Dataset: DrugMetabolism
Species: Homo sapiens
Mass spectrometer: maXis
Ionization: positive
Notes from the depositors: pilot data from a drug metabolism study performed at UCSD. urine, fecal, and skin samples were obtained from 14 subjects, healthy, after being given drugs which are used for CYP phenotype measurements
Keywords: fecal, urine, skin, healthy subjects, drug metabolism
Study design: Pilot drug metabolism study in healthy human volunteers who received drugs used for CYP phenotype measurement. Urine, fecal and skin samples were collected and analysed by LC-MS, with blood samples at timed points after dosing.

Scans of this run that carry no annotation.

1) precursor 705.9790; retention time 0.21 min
m=450.881 h=3, m=602.023 h=8, m=644.010 h=100, m=645.017 h=16, m=646.024 h=4, m=689.997 h=3, m=705.981 h=21

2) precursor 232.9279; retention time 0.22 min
m=84.955 h=44, m=125.973 h=12, m=126.986 h=13, m=140.913 h=13, m=176.932 h=10, m=186.919 h=10, m=191.939 h=11, m=194.942 h=15, m=198.934 h=22, m=198.965 h=16, m=204.936 h=11, m=205.960 h=20, m=214.914 h=74, m=226.929 h=14, m=232.926 h=100

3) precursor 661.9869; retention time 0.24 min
m=82.945 h=23, m=96.920 h=26, m=112.896 h=31, m=114.892 h=21, m=203.050 h=37, m=216.922 h=20, m=219.023 h=32, m=232.907 h=25, m=282.819 h=20, m=284.824 h=18, m=403.014 h=34, m=404.013 h=21, m=440.990 h=21, m=536.893 h=22, m=544.927 h=19, m=576.898 h=20, m=659.986 h=100, m=661.995 h=21

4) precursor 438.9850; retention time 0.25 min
m=80.947 h=18, m=191.037 h=4, m=200.040 h=4, m=204.069 h=3, m=222.889 h=8, m=255.031 h=4, m=256.823 h=10, m=258.818 h=5, m=261.002 h=4, m=320.797 h=4, m=381.026 h=26, m=382.024 h=4, m=383.061 h=3, m=396.998 h=4, m=403.006 h=100, m=404.014 h=4

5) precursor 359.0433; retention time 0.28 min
m=144.009 h=1, m=146.016 h=2, m=174.000 h=1, m=191.021 h=1, m=191.039 h=1, m=197.974 h=3, m=199.988 h=3, m=204.026 h=2, m=255.034 h=5, m=257.048 h=2, m=269.047 h=19, m=270.051 h=3, m=271.062 h=2, m=287.060 h=4, m=301.039 h=6, m=315.050 h=3, m=323.017 h=2, m=359.044 h=100

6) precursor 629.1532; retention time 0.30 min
m=315.079 h=14, m=337.061 h=100, m=338.064 h=12, m=629.149 h=6

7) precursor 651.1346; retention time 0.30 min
m=203.053 h=3, m=269.049 h=5, m=315.080 h=100, m=316.082 h=11, m=317.086 h=4, m=337.064 h=4, m=359.044 h=78, m=360.042 h=8, m=375.017 h=3, m=403.005 h=5, m=438.986 h=5, m=651.133 h=32

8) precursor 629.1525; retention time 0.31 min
m=315.079 h=10, m=337.061 h=100, m=338.063 h=12, m=629.151 h=12

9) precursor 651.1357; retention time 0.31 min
m=269.048 h=3, m=315.081 h=100, m=316.084 h=15, m=359.044 h=66, m=360.045 h=7, m=361.047 h=4, m=403.007 h=7, m=651.137 h=25

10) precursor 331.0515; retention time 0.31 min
m=139.017 h=5, m=154.013 h=4, m=157.064 h=4, m=181.062 h=7, m=199.075 h=9, m=201.055 h=5, m=203.049 h=4, m=207.038 h=4, m=225.052 h=6, m=226.987 h=9, m=243.062 h=12, m=251.042 h=8, m=261.076 h=9, m=269.044 h=16, m=287.057 h=19, m=288.061 h=6, m=305.070 h=9, m=331.050 h=100

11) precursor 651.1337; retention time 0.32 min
m=269.046 h=3, m=315.080 h=100, m=316.083 h=9, m=317.085 h=4, m=337.058 h=4, m=359.044 h=56, m=360.041 h=5, m=403.003 h=4, m=651.136 h=24

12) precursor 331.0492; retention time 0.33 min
m=149.064 h=3, m=167.013 h=3, m=179.049 h=6, m=181.067 h=4, m=183.045 h=5, m=184.051 h=3, m=198.008 h=3, m=199.079 h=4, m=203.053 h=4, m=207.047 h=4, m=225.053 h=4, m=243.072 h=6, m=269.045 h=10, m=269.115 h=4, m=271.038 h=4, m=287.055 h=11, m=305.068 h=10, m=331.052 h=100

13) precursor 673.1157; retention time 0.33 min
m=269.044 h=7, m=279.054 h=7, m=315.080 h=67, m=316.084 h=8, m=323.020 h=4, m=323.068 h=3, m=337.062 h=55, m=338.063 h=10, m=339.066 h=4, m=359.047 h=11, m=376.014 h=4, m=381.024 h=30, m=382.032 h=7, m=383.028 h=4, m=396.992 h=5, m=418.976 h=5, m=454.953 h=6, m=673.116 h=100

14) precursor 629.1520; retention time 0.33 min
m=315.081 h=16, m=337.061 h=100, m=338.064 h=13, m=339.065 h=4, m=629.153 h=15

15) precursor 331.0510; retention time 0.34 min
m=123.094 h=6, m=128.000 h=7, m=130.020 h=10, m=156.951 h=9, m=168.002 h=7, m=181.065 h=7, m=183.038 h=6, m=195.050 h=13, m=223.041 h=9, m=225.061 h=12, m=243.062 h=23, m=257.050 h=7, m=259.061 h=7, m=261.080 h=9, m=287.057 h=39, m=288.059 h=8, m=305.064 h=20, m=331.049 h=100

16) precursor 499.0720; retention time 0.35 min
m=156.035 h=6, m=164.925 h=10, m=225.054 h=12, m=231.062 h=6, m=257.039 h=6, m=262.040 h=8, m=292.928 h=7, m=293.089 h=8, m=305.066 h=12, m=315.084 h=10, m=331.046 h=100, m=332.048 h=17, m=332.889 h=5, m=337.061 h=8, m=349.054 h=6, m=390.973 h=6, m=399.014 h=7, m=439.154 h=6

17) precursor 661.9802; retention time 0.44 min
m=154.087 h=12, m=177.068 h=10, m=257.080 h=14, m=310.822 h=9, m=317.064 h=9, m=353.040 h=13, m=371.007 h=12, m=387.005 h=11, m=438.997 h=11, m=440.964 h=15, m=473.081 h=13, m=531.070 h=10, m=566.153 h=11, m=594.877 h=11, m=608.037 h=10, m=622.028 h=12, m=659.987 h=100, m=660.127 h=11

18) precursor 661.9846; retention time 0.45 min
m=104.088 h=11, m=177.065 h=12, m=203.055 h=11, m=204.063 h=11, m=264.931 h=8, m=305.087 h=12, m=314.984 h=8, m=315.075 h=16, m=332.949 h=12, m=397.000 h=18, m=409.957 h=8, m=427.989 h=9, m=437.937 h=12, m=538.927 h=8, m=544.964 h=13, m=557.082 h=9, m=622.049 h=16, m=659.986 h=100

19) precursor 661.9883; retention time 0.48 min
m=254.922 h=7, m=255.029 h=11, m=256.010 h=8, m=315.082 h=21, m=354.995 h=8, m=363.024 h=12, m=375.011 h=14, m=403.024 h=13, m=416.721 h=11, m=455.986 h=10, m=464.936 h=8, m=510.919 h=7, m=529.092 h=8, m=532.505 h=11, m=535.063 h=9, m=622.018 h=19, m=629.017 h=9, m=659.987 h=100

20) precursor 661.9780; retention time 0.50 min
m=315.068 h=8, m=331.035 h=8, m=369.996 h=7, m=376.762 h=9, m=505.771 h=5, m=542.834 h=8, m=586.917 h=7, m=618.229 h=5, m=622.019 h=28, m=659.985 h=100

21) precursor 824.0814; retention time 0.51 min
m=196.950 h=7, m=203.053 h=41, m=205.001 h=14, m=525.954 h=6, m=610.036 h=11, m=613.858 h=8, m=642.886 h=8, m=644.014 h=100, m=645.011 h=15, m=666.843 h=10, m=697.088 h=7, m=699.700 h=11, m=711.066 h=7, m=711.473 h=8, m=730.503 h=8, m=730.691 h=8, m=749.035 h=8, m=786.028 h=8

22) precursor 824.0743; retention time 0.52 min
m=315.078 h=11, m=331.154 h=8, m=396.148 h=9, m=438.049 h=7, m=518.912 h=10, m=528.782 h=8, m=580.703 h=10, m=588.836 h=8, m=615.988 h=9, m=644.012 h=100, m=645.049 h=7, m=666.942 h=8, m=679.751 h=11, m=695.844 h=13, m=726.048 h=7, m=739.024 h=7, m=764.452 h=7, m=794.046 h=14

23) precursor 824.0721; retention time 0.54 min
m=191.090 h=11, m=203.052 h=20, m=204.064 h=8, m=276.007 h=13, m=339.063 h=9, m=413.788 h=9, m=489.130 h=14, m=526.910 h=11, m=577.930 h=10, m=588.855 h=8, m=641.959 h=8, m=642.763 h=9, m=644.009 h=100, m=645.013 h=20, m=647.027 h=8, m=654.929 h=11, m=799.087 h=10, m=802.927 h=9

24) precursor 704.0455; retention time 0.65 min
m=309.959 h=4, m=425.020 h=3, m=644.011 h=100, m=645.020 h=11, m=646.009 h=5, m=664.961 h=4, m=685.970 h=5

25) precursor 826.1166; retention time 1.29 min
m=80.946 h=5, m=188.070 h=30, m=205.098 h=85, m=206.100 h=7, m=222.910 h=9, m=225.027 h=7, m=330.011 h=7, m=415.968 h=5, m=460.017 h=7, m=590.756 h=7, m=622.035 h=100, m=622.973 h=11, m=623.030 h=15, m=624.048 h=13, m=644.001 h=15, m=644.734 h=6, m=653.094 h=7, m=779.033 h=8

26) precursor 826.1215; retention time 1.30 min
m=117.060 h=5, m=188.068 h=21, m=205.098 h=31, m=206.101 h=12, m=207.106 h=7, m=224.930 h=6, m=502.779 h=4, m=547.992 h=5, m=567.124 h=4, m=622.030 h=100, m=623.034 h=16, m=624.056 h=4, m=636.965 h=5, m=644.012 h=7, m=679.631 h=6, m=705.981 h=4, m=767.322 h=4, m=780.996 h=5

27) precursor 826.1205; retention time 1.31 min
m=80.945 h=4, m=144.080 h=4, m=160.094 h=3, m=184.072 h=5, m=188.070 h=39, m=205.099 h=35, m=206.099 h=3, m=249.060 h=4, m=393.974 h=4, m=622.033 h=100, m=623.027 h=17, m=644.016 h=9, m=694.760 h=3, m=715.807 h=4

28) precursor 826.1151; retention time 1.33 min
m=188.071 h=17, m=205.099 h=27, m=601.925 h=3, m=622.027 h=100, m=623.028 h=13

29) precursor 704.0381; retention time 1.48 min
m=317.028 h=3, m=373.008 h=3, m=425.917 h=3, m=477.983 h=3, m=507.909 h=3, m=531.025 h=4, m=570.906 h=4, m=638.012 h=3, m=644.011 h=100, m=645.013 h=11

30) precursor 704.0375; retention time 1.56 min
m=80.947 h=11, m=558.430 h=4, m=644.010 h=100, m=645.014 h=24, m=645.978 h=4

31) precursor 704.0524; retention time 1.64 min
m=566.946 h=3, m=582.681 h=4, m=596.926 h=3, m=602.020 h=4, m=641.955 h=4, m=643.877 h=4, m=644.009 h=100, m=645.014 h=22

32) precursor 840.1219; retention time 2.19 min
m=135.002 h=12, m=143.053 h=9, m=217.095 h=6, m=377.075 h=9, m=418.986 h=9, m=452.808 h=12, m=476.927 h=10, m=498.860 h=9, m=513.104 h=9, m=644.017 h=100, m=644.988 h=9, m=671.908 h=7, m=674.144 h=8, m=682.900 h=6, m=717.844 h=10, m=731.737 h=14, m=752.906 h=12, m=782.775 h=8

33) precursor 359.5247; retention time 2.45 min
m=89.062 h=12, m=120.081 h=100, m=121.081 h=21, m=129.113 h=11, m=157.111 h=12, m=177.034 h=12, m=181.102 h=14, m=198.055 h=12, m=222.962 h=12, m=252.166 h=13, m=255.148 h=12, m=256.972 h=11, m=268.124 h=12, m=286.149 h=15, m=304.175 h=12, m=321.180 h=12, m=327.673 h=12, m=353.863 h=27

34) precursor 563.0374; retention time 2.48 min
m=163.023 h=4, m=199.950 h=6, m=228.960 h=4, m=271.033 h=8, m=288.939 h=4, m=292.935 h=5, m=293.014 h=100, m=294.021 h=29, m=294.989 h=13, m=295.019 h=7, m=296.027 h=5, m=311.021 h=17, m=375.034 h=8, m=402.919 h=5, m=447.501 h=7, m=477.934 h=8, m=482.514 h=7, m=514.783 h=4

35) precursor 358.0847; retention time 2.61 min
m=90.976 h=4, m=134.999 h=4, m=149.072 h=4, m=152.069 h=15, m=157.823 h=4, m=167.090 h=7, m=184.094 h=7, m=195.059 h=5, m=196.047 h=9, m=214.052 h=31, m=228.138 h=4, m=264.078 h=6, m=266.087 h=8, m=285.086 h=10, m=293.063 h=4, m=299.102 h=5, m=327.110 h=4, m=358.088 h=100

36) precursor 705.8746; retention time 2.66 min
m=173.126 h=15, m=195.110 h=9, m=353.227 h=7, m=456.750 h=6, m=491.759 h=8, m=504.180 h=8, m=524.272 h=6, m=568.334 h=15, m=594.276 h=8, m=594.977 h=7, m=602.014 h=7, m=608.342 h=7, m=622.017 h=7, m=644.011 h=100, m=645.025 h=12, m=655.367 h=8, m=683.402 h=7, m=703.887 h=6

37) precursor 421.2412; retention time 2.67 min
m=80.946 h=13, m=147.038 h=5, m=184.876 h=5, m=216.939 h=6, m=266.977 h=5, m=288.865 h=5, m=288.912 h=5, m=304.955 h=5, m=358.956 h=5, m=378.940 h=5, m=404.252 h=4, m=421.240 h=100

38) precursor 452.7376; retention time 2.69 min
m=182.156 h=14, m=185.086 h=17, m=210.157 h=13, m=263.139 h=100, m=264.142 h=46, m=288.879 h=12, m=307.182 h=14, m=313.169 h=14, m=321.681 h=15, m=327.956 h=13, m=335.241 h=14, m=350.171 h=20, m=358.894 h=16, m=362.176 h=16, m=369.037 h=13, m=370.198 h=24, m=386.978 h=12, m=452.736 h=32

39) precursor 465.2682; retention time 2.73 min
m=126.012 h=5, m=134.999 h=4, m=209.042 h=7, m=253.205 h=8, m=276.947 h=4, m=285.016 h=4, m=304.060 h=7, m=317.025 h=7, m=362.894 h=3, m=368.948 h=4, m=386.975 h=6, m=432.941 h=4, m=465.264 h=100

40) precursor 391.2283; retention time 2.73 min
m=99.991 h=8, m=149.027 h=10, m=194.117 h=5, m=209.102 h=6, m=247.097 h=6, m=261.150 h=6, m=270.125 h=7, m=270.977 h=10, m=309.940 h=8, m=329.105 h=7, m=334.904 h=5, m=340.868 h=5, m=348.739 h=8, m=361.006 h=9, m=368.967 h=6, m=389.116 h=6, m=389.207 h=5, m=391.231 h=100

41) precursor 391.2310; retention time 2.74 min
m=88.040 h=7, m=90.089 h=6, m=286.991 h=4, m=294.111 h=5, m=318.124 h=5, m=322.141 h=8, m=326.969 h=7, m=331.023 h=6, m=331.133 h=5, m=341.180 h=4, m=345.124 h=5, m=345.911 h=7, m=348.997 h=6, m=368.004 h=6, m=372.022 h=6, m=382.819 h=5, m=389.221 h=5, m=391.229 h=100

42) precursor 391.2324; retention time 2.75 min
m=138.909 h=3, m=170.995 h=6, m=198.049 h=4, m=236.974 h=4, m=277.990 h=3, m=285.167 h=3, m=290.924 h=3, m=294.111 h=7, m=324.023 h=3, m=327.107 h=6, m=335.207 h=3, m=361.017 h=9, m=370.866 h=3, m=389.192 h=4, m=391.229 h=100

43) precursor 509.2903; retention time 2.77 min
m=219.064 h=11, m=271.174 h=10, m=277.188 h=11, m=304.985 h=15, m=306.950 h=14, m=307.002 h=8, m=316.974 h=11, m=371.991 h=10, m=373.120 h=12, m=390.087 h=9, m=393.999 h=9, m=402.169 h=9, m=425.131 h=9, m=431.973 h=11, m=480.936 h=10, m=507.043 h=11, m=507.334 h=9, m=509.294 h=100

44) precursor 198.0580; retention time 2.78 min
m=139.070 h=13, m=165.025 h=48, m=168.046 h=7, m=180.048 h=73, m=198.060 h=100

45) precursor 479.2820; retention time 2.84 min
m=135.005 h=3, m=189.082 h=3, m=245.072 h=3, m=278.887 h=4, m=298.123 h=3, m=336.127 h=6, m=344.117 h=4, m=376.921 h=3, m=396.869 h=5, m=436.133 h=3, m=443.148 h=3, m=449.131 h=3, m=458.295 h=3, m=463.856 h=5, m=471.161 h=3, m=477.205 h=4, m=477.251 h=4, m=479.284 h=100

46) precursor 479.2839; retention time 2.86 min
m=160.072 h=11, m=232.937 h=12, m=239.048 h=9, m=263.953 h=15, m=269.116 h=9, m=270.994 h=10, m=298.800 h=8, m=336.132 h=11, m=343.975 h=8, m=344.105 h=11, m=345.148 h=10, m=390.161 h=9, m=420.003 h=10, m=432.828 h=8, m=433.023 h=6, m=436.067 h=7, m=477.271 h=15, m=479.281 h=100

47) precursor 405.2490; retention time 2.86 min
m=80.947 h=11, m=198.022 h=6, m=263.130 h=13, m=265.127 h=11, m=268.131 h=8, m=269.026 h=9, m=269.982 h=10, m=283.208 h=6, m=322.955 h=6, m=326.919 h=8, m=332.951 h=10, m=338.986 h=12, m=344.938 h=12, m=347.053 h=5, m=370.994 h=15, m=403.227 h=13, m=405.248 h=100

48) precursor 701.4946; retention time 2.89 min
m=325.029 h=6, m=348.756 h=5, m=372.825 h=3, m=389.979 h=6, m=391.096 h=4, m=476.851 h=6, m=494.940 h=6, m=558.857 h=3, m=600.187 h=4, m=636.778 h=4, m=644.011 h=100, m=645.014 h=15, m=646.046 h=9, m=657.861 h=5, m=659.127 h=4, m=701.498 h=55

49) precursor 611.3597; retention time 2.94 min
m=211.954 h=5, m=289.940 h=11, m=367.072 h=5, m=423.120 h=8, m=428.230 h=8, m=436.869 h=5, m=456.970 h=5, m=464.761 h=7, m=471.015 h=9, m=479.064 h=7, m=490.948 h=11, m=516.482 h=12, m=520.950 h=5, m=522.779 h=7, m=537.045 h=8, m=564.042 h=8, m=607.843 h=10, m=611.359 h=100

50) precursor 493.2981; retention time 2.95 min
m=83.019 h=3, m=133.967 h=4, m=177.113 h=4, m=182.067 h=4, m=220.094 h=4, m=274.974 h=4, m=293.064 h=3, m=294.002 h=4, m=294.135 h=5, m=315.150 h=3, m=319.858 h=4, m=436.813 h=3, m=450.056 h=4, m=462.558 h=4, m=469.117 h=4, m=485.127 h=4, m=489.153 h=6, m=493.296 h=100

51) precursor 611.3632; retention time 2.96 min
m=200.955 h=11, m=251.914 h=8, m=267.006 h=9, m=298.951 h=9, m=322.920 h=8, m=360.794 h=9, m=397.158 h=8, m=401.047 h=8, m=437.133 h=10, m=453.195 h=12, m=487.963 h=9, m=497.185 h=8, m=509.843 h=8, m=537.281 h=8, m=548.986 h=8, m=572.304 h=8, m=591.035 h=8, m=611.364 h=100

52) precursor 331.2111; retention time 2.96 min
m=120.080 h=10, m=131.833 h=5, m=169.087 h=10, m=188.079 h=11, m=203.070 h=12, m=213.093 h=8, m=233.008 h=5, m=255.107 h=10, m=258.106 h=9, m=271.105 h=5, m=282.108 h=11, m=283.111 h=10, m=287.013 h=10, m=301.122 h=7, m=304.102 h=10, m=329.077 h=7, m=329.117 h=49, m=331.209 h=100

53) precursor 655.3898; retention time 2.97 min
m=132.982 h=12, m=238.111 h=8, m=260.025 h=11, m=299.170 h=8, m=384.171 h=8, m=385.445 h=10, m=398.886 h=10, m=408.914 h=9, m=446.542 h=14, m=475.444 h=11, m=497.167 h=9, m=534.951 h=10, m=538.002 h=8, m=552.910 h=9, m=556.957 h=9, m=564.490 h=10, m=606.986 h=10, m=655.388 h=100

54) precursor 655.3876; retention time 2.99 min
m=132.064 h=11, m=159.025 h=11, m=362.207 h=8, m=400.825 h=12, m=427.276 h=11, m=429.001 h=7, m=442.871 h=6, m=492.163 h=7, m=503.992 h=11, m=536.006 h=11, m=550.935 h=6, m=557.234 h=6, m=562.827 h=9, m=615.985 h=6, m=616.771 h=13, m=622.028 h=6, m=641.289 h=8, m=655.388 h=100

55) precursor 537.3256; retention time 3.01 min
m=80.946 h=5, m=243.178 h=5, m=266.854 h=6, m=315.066 h=5, m=315.878 h=6, m=350.972 h=6, m=362.865 h=6, m=371.171 h=6, m=392.923 h=6, m=415.986 h=6, m=432.092 h=6, m=446.975 h=9, m=457.996 h=7, m=459.235 h=6, m=534.238 h=7, m=535.092 h=5, m=535.304 h=13, m=537.323 h=100

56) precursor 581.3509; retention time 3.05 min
m=174.097 h=2, m=246.964 h=2, m=268.921 h=3, m=272.872 h=3, m=289.055 h=3, m=317.986 h=3, m=387.050 h=3, m=390.033 h=3, m=402.217 h=2, m=405.029 h=2, m=476.785 h=3, m=524.960 h=4, m=531.674 h=2, m=532.947 h=3, m=547.154 h=4, m=563.053 h=3, m=579.330 h=13, m=581.352 h=100

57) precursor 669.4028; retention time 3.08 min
m=308.966 h=3, m=405.190 h=4, m=429.014 h=3, m=435.881 h=4, m=440.808 h=3, m=458.806 h=3, m=470.547 h=6, m=506.875 h=4, m=506.916 h=3, m=515.898 h=4, m=529.939 h=3, m=586.801 h=3, m=594.058 h=5, m=598.924 h=3, m=613.106 h=3, m=622.027 h=9, m=623.024 h=5, m=669.402 h=100

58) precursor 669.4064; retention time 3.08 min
m=177.110 h=4, m=236.857 h=5, m=279.039 h=3, m=292.928 h=4, m=327.136 h=4, m=373.944 h=3, m=418.012 h=3, m=460.919 h=4, m=495.302 h=3, m=520.969 h=3, m=548.977 h=4, m=558.027 h=4, m=558.881 h=7, m=581.536 h=4, m=592.854 h=4, m=611.946 h=4, m=622.022 h=6, m=669.406 h=100

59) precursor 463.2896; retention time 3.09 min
m=152.968 h=6, m=207.026 h=5, m=223.096 h=6, m=234.052 h=7, m=257.081 h=6, m=266.933 h=6, m=285.116 h=6, m=288.160 h=17, m=293.954 h=6, m=301.132 h=5, m=332.127 h=5, m=338.982 h=6, m=346.008 h=5, m=359.988 h=6, m=398.819 h=6, m=427.114 h=7, m=461.222 h=7, m=463.289 h=100

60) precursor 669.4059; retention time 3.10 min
m=191.087 h=5, m=212.077 h=6, m=338.032 h=5, m=347.055 h=5, m=377.005 h=7, m=393.965 h=6, m=413.992 h=7, m=444.184 h=4, m=462.899 h=8, m=470.979 h=4, m=518.789 h=5, m=521.009 h=4, m=537.933 h=4, m=572.850 h=5, m=585.847 h=6, m=647.067 h=5, m=650.213 h=5, m=669.407 h=100

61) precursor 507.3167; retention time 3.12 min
m=95.050 h=3, m=241.878 h=4, m=294.145 h=6, m=298.997 h=7, m=301.085 h=3, m=321.095 h=4, m=333.974 h=4, m=363.084 h=4, m=389.168 h=5, m=399.929 h=3, m=409.026 h=3, m=420.112 h=3, m=427.135 h=6, m=437.204 h=3, m=468.291 h=4, m=471.186 h=5, m=484.257 h=6, m=507.313 h=100

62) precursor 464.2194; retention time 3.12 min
m=200.957 h=11, m=203.071 h=9, m=221.108 h=11, m=240.112 h=10, m=271.095 h=10, m=285.114 h=11, m=288.154 h=11, m=289.156 h=10, m=290.176 h=11, m=294.904 h=10, m=295.238 h=11, m=297.122 h=18, m=298.123 h=7, m=304.177 h=8, m=320.250 h=11, m=348.939 h=8, m=395.024 h=10, m=464.215 h=100

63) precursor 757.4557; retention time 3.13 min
m=214.085 h=10, m=371.228 h=10, m=384.997 h=8, m=412.073 h=9, m=478.954 h=11, m=490.108 h=10, m=508.949 h=9, m=558.030 h=11, m=564.908 h=11, m=594.216 h=9, m=602.013 h=11, m=639.164 h=10, m=640.988 h=10, m=655.742 h=9, m=695.932 h=8, m=723.981 h=11, m=755.431 h=10, m=757.453 h=100

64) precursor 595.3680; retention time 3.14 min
m=89.055 h=2, m=172.010 h=3, m=307.052 h=2, m=336.938 h=3, m=375.013 h=3, m=429.950 h=3, m=450.486 h=2, m=453.127 h=3, m=461.168 h=3, m=496.997 h=2, m=507.056 h=2, m=519.227 h=2, m=536.954 h=3, m=551.106 h=2, m=557.718 h=2, m=569.248 h=3, m=593.272 h=3, m=595.366 h=100

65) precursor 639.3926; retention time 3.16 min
m=82.943 h=4, m=89.059 h=5, m=195.070 h=6, m=201.124 h=5, m=287.259 h=6, m=330.133 h=6, m=398.768 h=5, m=412.787 h=4, m=536.129 h=4, m=536.600 h=5, m=546.144 h=4, m=547.312 h=6, m=570.659 h=7, m=593.917 h=6, m=600.274 h=4, m=616.971 h=4, m=637.370 h=6, m=639.395 h=100

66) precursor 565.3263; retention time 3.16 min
m=245.132 h=6, m=253.136 h=7, m=331.918 h=9, m=385.047 h=8, m=400.902 h=16, m=421.036 h=10, m=460.956 h=9, m=485.984 h=6, m=486.857 h=8, m=497.985 h=13, m=507.301 h=10, m=509.173 h=6, m=524.874 h=6, m=525.838 h=8, m=533.102 h=10, m=563.241 h=7, m=565.324 h=100

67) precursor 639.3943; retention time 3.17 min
m=159.038 h=3, m=213.118 h=3, m=223.181 h=2, m=237.091 h=2, m=304.355 h=3, m=315.128 h=2, m=346.037 h=2, m=356.266 h=4, m=430.301 h=3, m=456.944 h=2, m=495.222 h=3, m=520.158 h=3, m=535.024 h=3, m=536.928 h=2, m=560.995 h=4, m=608.585 h=3, m=637.368 h=5, m=639.391 h=100

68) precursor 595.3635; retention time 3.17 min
m=80.948 h=4, m=334.957 h=4, m=353.974 h=4, m=354.860 h=6, m=362.814 h=4, m=389.038 h=3, m=399.316 h=3, m=403.326 h=4, m=431.888 h=4, m=456.008 h=3, m=478.879 h=4, m=496.965 h=3, m=509.207 h=4, m=521.957 h=3, m=543.331 h=6, m=593.317 h=4, m=593.361 h=14, m=595.365 h=100

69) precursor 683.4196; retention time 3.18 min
m=80.946 h=4, m=218.912 h=4, m=219.130 h=4, m=299.142 h=7, m=333.694 h=4, m=431.029 h=4, m=504.245 h=6, m=504.289 h=5, m=544.835 h=5, m=550.504 h=7, m=585.160 h=5, m=620.986 h=5, m=651.368 h=5, m=653.707 h=4, m=680.825 h=4, m=680.969 h=4, m=681.051 h=5, m=683.419 h=100

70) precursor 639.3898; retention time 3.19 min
m=201.009 h=4, m=277.033 h=4, m=296.953 h=3, m=319.239 h=3, m=337.242 h=3, m=338.250 h=3, m=377.175 h=3, m=412.282 h=3, m=413.279 h=3, m=430.300 h=11, m=448.323 h=5, m=452.846 h=4, m=461.327 h=5, m=466.314 h=6, m=553.521 h=3, m=637.392 h=4, m=637.860 h=3, m=639.392 h=100

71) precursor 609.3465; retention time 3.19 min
m=176.120 h=9, m=186.986 h=9, m=304.187 h=7, m=342.252 h=10, m=349.422 h=6, m=399.333 h=12, m=400.280 h=9, m=402.166 h=7, m=461.047 h=10, m=490.501 h=11, m=503.181 h=8, m=511.100 h=7, m=546.911 h=8, m=564.281 h=8, m=575.150 h=10, m=606.323 h=9, m=606.353 h=9, m=609.344 h=100

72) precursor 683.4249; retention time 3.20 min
m=87.043 h=3, m=134.086 h=4, m=157.109 h=3, m=325.056 h=2, m=369.220 h=3, m=414.839 h=2, m=425.167 h=3, m=451.206 h=3, m=457.144 h=3, m=460.865 h=3, m=507.110 h=3, m=565.064 h=3, m=567.173 h=3, m=619.017 h=3, m=631.455 h=4, m=643.033 h=3, m=663.327 h=4, m=683.417 h=100

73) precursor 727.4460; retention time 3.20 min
m=133.102 h=6, m=171.111 h=7, m=203.084 h=6, m=231.098 h=7, m=364.182 h=6, m=368.143 h=6, m=416.932 h=7, m=453.174 h=5, m=476.873 h=7, m=495.479 h=7, m=517.263 h=9, m=523.132 h=6, m=571.795 h=6, m=576.958 h=6, m=587.230 h=6, m=704.379 h=7, m=725.375 h=10, m=727.445 h=100

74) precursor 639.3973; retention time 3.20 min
m=141.017 h=7, m=221.030 h=8, m=227.148 h=7, m=234.872 h=7, m=280.830 h=6, m=412.290 h=29, m=429.140 h=10, m=430.304 h=10, m=431.306 h=15, m=450.257 h=8, m=466.190 h=6, m=466.301 h=7, m=507.035 h=8, m=558.773 h=6, m=575.145 h=6, m=602.015 h=7, m=637.377 h=31, m=639.395 h=100
